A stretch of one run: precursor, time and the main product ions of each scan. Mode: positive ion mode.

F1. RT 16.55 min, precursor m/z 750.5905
Ion m/z	height
86.097	275
125.000	298
184.073	10000
185.076	464
236.150	696
456.369	288
474.380	1594
475.382	503
494.348	634
495.349	257
732.578	2678
733.581	1162
734.583	283
748.404	239
748.586	1395
750.589	1285

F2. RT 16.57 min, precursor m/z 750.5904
Ion m/z	height
86.097	325
124.999	423
184.073	10000
185.076	757
236.149	745
456.369	251
474.379	1740
475.381	496
494.349	634
495.353	264
732.577	2505
733.582	1100
734.586	327
748.585	1716
750.590	1261

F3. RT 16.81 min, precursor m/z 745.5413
Ion m/z	height
121.101	358
125.000	272
126.022	339
163.112	315
168.078	1072
184.073	10000
185.077	375
288.126	535
306.137	331
368.112	308
682.471	308

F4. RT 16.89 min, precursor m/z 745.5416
Ion m/z	height
121.101	351
124.999	330
126.022	570
163.111	451
168.078	1187
184.073	10000
185.076	326
288.126	339
306.138	381
682.471	284

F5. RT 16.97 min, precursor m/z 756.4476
Ion m/z	height
86.097	230
125.000	337
168.078	296
184.073	10000
185.076	605
362.057	194
380.067	287
474.379	140
534.248	163
566.275	187
724.421	142
734.593	255
735.595	244
756.446	778

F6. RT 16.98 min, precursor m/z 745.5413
Ion m/z	height
121.101	466
125.000	220
126.022	501
135.117	249
163.112	392
168.078	1157
184.073	10000
185.077	309
288.127	332
306.136	273
324.148	223
368.112	284
682.469	363

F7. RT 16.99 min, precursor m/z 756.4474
Ion m/z	height
86.096	286
125.000	429
166.050	137
168.078	242
184.073	10000
185.076	495
338.021	136
342.061	183
362.056	207
380.067	295
382.062	131
474.379	120
494.218	125
516.240	167
534.249	279
566.276	236
724.419	283
734.595	151
735.596	176
756.446	1259

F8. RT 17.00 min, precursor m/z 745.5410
Ion m/z	height
121.101	495
125.000	286
126.022	461
163.112	397
168.078	1151
184.073	10000
185.077	468
288.126	482
306.136	311
368.110	334
682.470	385

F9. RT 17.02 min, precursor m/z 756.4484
Ion m/z	height
86.096	276
125.000	352
168.079	269
184.073	10000
185.076	503
342.061	178
362.056	265
380.067	332
494.217	197
516.239	217
534.247	293
535.254	130
566.273	321
567.277	127
724.419	266
734.594	126
735.594	142
756.446	1445

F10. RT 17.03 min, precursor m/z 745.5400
Ion m/z	height
121.101	508
124.999	261
126.021	507
163.112	302
168.078	1187
184.073	10000
185.076	382
288.126	486
306.136	420
368.110	265
682.470	413

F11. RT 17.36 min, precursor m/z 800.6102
Ion m/z	height
86.097	284
104.107	1550
125.000	237
132.102	412
146.981	308
168.078	618
178.107	141
184.073	10000
185.076	684
196.073	276
796.586	219
797.588	351
798.595	312
800.607	2136

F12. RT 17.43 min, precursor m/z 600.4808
Ion m/z	height
107.085	557
138.037	1436
191.179	548
232.115	2419
316.209	10000
317.212	2576
318.208	536

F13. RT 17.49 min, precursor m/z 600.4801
Ion m/z	height
107.085	729
138.037	1943
191.179	649
232.115	2537
316.210	10000
317.212	2308
318.209	545

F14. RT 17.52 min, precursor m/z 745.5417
Ion m/z	height
86.096	278
121.101	479
126.022	510
163.111	330
168.078	1482
184.073	10000
185.076	342
288.127	439
306.138	350
368.112	316
682.472	471
683.472	216

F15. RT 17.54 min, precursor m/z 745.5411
Ion m/z	height
86.096	383
121.101	400
124.999	464
126.022	468
163.111	449
168.078	1142
184.073	10000
185.077	288
288.125	403
306.136	367
368.112	261
682.470	529

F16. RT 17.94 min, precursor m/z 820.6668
Ion m/z	height
86.097	302
104.107	1051
125.000	273
132.102	302
146.981	238
168.078	191
184.073	10000
185.077	510
818.654	200
820.668	1049

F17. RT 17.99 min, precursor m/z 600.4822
Ion m/z	height
95.085	266
97.101	331
107.085	689
109.100	183
121.101	379
124.021	195
126.037	517
135.116	264
138.037	2012
166.068	376
191.179	546
220.115	455
232.115	2710
233.118	368
316.209	10000
317.212	2223
318.208	484

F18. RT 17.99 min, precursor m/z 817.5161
Ion m/z	height
86.096	257
104.107	656
125.000	262
132.102	200
184.073	10000
185.076	630
356.222	420
593.300	941
594.304	375
785.488	896
786.493	509
813.617	264
814.631	568
815.637	325
817.515	2318

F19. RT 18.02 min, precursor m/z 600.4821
Ion m/z	height
107.085	487
121.101	207
126.037	278
138.037	1361
166.068	489
191.179	573
220.115	310
232.115	2142
233.118	357
316.209	10000
317.212	2438
318.208	489

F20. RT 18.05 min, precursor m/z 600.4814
Ion m/z	height
97.100	232
107.086	541
121.102	312
126.036	285
138.037	1637
166.068	305
191.180	522
220.115	328
232.115	2136
233.119	288
316.209	10000
317.212	2031
318.208	483

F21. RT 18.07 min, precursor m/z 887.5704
Ion m/z	height
184.073	3667
515.245	347
531.239	2476
532.244	654
548.243	715
549.251	1707
550.254	684
559.236	1841
560.239	494
589.246	444
590.253	599
591.261	10000
592.265	3711
593.266	710
608.265	1844
609.271	4436
610.275	1594
611.280	379
887.568	6470

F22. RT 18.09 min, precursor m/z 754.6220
Ion m/z	height
86.097	456
104.107	2235
125.000	408
132.101	759
184.073	10000
754.619	2778

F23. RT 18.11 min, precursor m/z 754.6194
Ion m/z	height
104.107	2571
125.000	359
132.102	707
184.074	10000
754.621	2290

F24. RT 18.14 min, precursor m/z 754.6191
Ion m/z	height
104.107	2913
124.999	473
132.101	970
184.073	10000
752.639	568
754.619	3462

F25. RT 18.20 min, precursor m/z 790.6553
Ion m/z	height
83.085	157
86.097	242
104.107	1947
125.000	293
132.102	681
146.981	234
168.078	148
184.073	10000
185.077	804
393.352	362
394.355	154
787.606	393
788.618	1008
790.654	2047

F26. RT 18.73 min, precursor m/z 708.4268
Ion m/z	height
486.227	10000
487.231	3176
488.234	641
518.254	3818
519.256	1247
520.262	237
676.399	2834
677.403	1274
678.407	370
708.425	7349

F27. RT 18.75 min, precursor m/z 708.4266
Ion m/z	height
486.227	10000
487.230	3140
488.234	621
518.253	3584
519.257	1107
520.260	223
676.400	2817
677.403	1453
678.406	331
708.424	7725

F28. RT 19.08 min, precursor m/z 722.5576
Ion m/z	height
74.096	1440
155.070	574
184.072	562
677.497	393
722.555	10000

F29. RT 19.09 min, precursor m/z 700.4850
Ion m/z	height
377.321	1004
379.336	1311
527.405	1252
613.443	4843
614.447	2355
698.441	1862
700.484	10000

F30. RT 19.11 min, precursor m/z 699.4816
Ion m/z	height
377.320	236
379.334	332
527.406	593
613.444	2800
614.447	961
615.452	258
699.480	10000

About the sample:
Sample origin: Dactylospongia (sponge)
Method: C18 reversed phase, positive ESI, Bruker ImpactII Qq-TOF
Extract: dichloromethane-methanol (1:1)
Material: frozen sponge tissue
Setting: Solomon Islands
Project: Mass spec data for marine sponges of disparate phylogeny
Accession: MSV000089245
